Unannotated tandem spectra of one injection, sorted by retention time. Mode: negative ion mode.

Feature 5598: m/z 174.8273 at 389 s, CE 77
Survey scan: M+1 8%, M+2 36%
54.6959 (3), 59.0144 (4), 62.5846 (4), 73.2092 (3), 74.4322 (4), 174.8288 (100)

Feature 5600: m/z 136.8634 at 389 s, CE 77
85.9486 (5), 95.8991 (6), 136.8630 (100)

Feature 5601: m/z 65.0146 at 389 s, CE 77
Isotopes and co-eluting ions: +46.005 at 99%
65.0147 (100)

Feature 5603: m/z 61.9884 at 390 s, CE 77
45.9936 (7), 61.9885 (100)

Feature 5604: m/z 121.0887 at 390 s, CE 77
121.0301 (26), 121.0889 (100)

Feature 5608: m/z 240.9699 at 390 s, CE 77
56.7997 (15), 59.0138 (100), 165.6985 (16), 193.7775 (15)

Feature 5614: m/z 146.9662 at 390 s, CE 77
45.9936 (4), 61.9885 (100)

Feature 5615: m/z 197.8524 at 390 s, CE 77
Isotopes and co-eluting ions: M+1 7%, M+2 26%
45.9938 (3), 61.9885 (100), 197.8536 (3)

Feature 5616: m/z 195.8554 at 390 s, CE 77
45.9938 (4), 61.9885 (100)

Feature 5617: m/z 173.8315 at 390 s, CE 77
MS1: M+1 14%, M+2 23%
55.8020 (32), 57.2979 (29), 61.9887 (100), 79.7330 (30), 109.6881 (33), 172.2138 (27), 173.8311 (98)

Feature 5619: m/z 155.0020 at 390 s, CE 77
50.5239 (100), 53.3159 (80), 68.5856 (77), 82.5565 (85), 93.7110 (88), 106.3744 (83), 128.5279 (75)

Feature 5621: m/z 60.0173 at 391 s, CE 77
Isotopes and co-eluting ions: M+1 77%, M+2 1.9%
60.0173 (100)

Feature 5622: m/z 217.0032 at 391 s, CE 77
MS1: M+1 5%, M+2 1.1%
59.0139 (100), 94.1220 (2), 95.1318 (3), 174.9927 (32), 217.0049 (7)

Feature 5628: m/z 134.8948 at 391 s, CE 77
99.9260 (11), 134.8948 (100)

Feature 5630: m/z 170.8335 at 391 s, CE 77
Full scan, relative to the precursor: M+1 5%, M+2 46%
89.0245 (2), 129.0042 (1), 170.8335 (100)

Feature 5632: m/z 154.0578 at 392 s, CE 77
47.9995 (100), 105.0514 (3), 154.0579 (3)

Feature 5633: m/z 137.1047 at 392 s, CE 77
57.1753 (2), 95.5910 (2), 137.1048 (100)

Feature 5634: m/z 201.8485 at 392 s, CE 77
59.0139 (88), 60.0175 (12), 61.9885 (100), 100.0143 (5)

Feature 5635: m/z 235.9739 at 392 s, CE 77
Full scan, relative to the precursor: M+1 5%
55.5213 (10), 59.0140 (100), 61.0907 (12), 85.3907 (11)

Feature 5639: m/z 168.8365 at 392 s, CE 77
46.5462 (1), 49.9143 (1), 86.6437 (1), 97.5489 (1), 103.0265 (1), 152.2644 (1), 168.8365 (100)

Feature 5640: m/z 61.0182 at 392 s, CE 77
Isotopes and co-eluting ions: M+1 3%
61.0182 (100)

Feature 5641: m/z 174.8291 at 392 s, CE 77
62.4832 (2), 174.8286 (100)

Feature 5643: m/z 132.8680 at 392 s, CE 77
44.7483 (2), 53.1836 (2), 55.6825 (2), 58.6080 (2), 62.5260 (2), 132.8681 (100)

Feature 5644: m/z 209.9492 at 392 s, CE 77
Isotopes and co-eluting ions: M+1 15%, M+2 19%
47.4267 (4), 48.4660 (4), 54.0834 (4), 61.9884 (100), 69.6191 (5), 94.5584 (4), 209.9494 (16)

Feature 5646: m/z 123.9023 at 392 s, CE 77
68.9318 (7), 71.0600 (7), 106.8597 (7), 123.9023 (100)

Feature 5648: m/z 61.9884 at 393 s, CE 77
45.9935 (7), 61.9885 (100)

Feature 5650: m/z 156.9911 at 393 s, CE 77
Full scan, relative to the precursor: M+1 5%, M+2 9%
59.0139 (100), 115.0911 (6), 151.8522 (6)

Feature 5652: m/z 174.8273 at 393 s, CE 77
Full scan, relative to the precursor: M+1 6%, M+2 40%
106.8490 (4), 118.1150 (4), 168.9671 (4), 174.8284 (100)

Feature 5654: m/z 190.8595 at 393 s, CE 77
44.4989 (30), 46.7531 (27), 69.9059 (30), 83.7701 (26), 123.7623 (26), 144.8671 (100), 170.3902 (35)

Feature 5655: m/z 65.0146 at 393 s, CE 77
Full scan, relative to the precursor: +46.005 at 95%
65.0147 (100)

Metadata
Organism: Escherichia coli
Mass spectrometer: Thermo Orbitrap Exploris 240
Preparation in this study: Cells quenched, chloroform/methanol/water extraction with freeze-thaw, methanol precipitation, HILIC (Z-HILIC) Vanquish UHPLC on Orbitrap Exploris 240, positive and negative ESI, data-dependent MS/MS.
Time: 0 h
Dose: 4x MIC
Material: bacterial cell pellet
Strain: clinical isolate
Title: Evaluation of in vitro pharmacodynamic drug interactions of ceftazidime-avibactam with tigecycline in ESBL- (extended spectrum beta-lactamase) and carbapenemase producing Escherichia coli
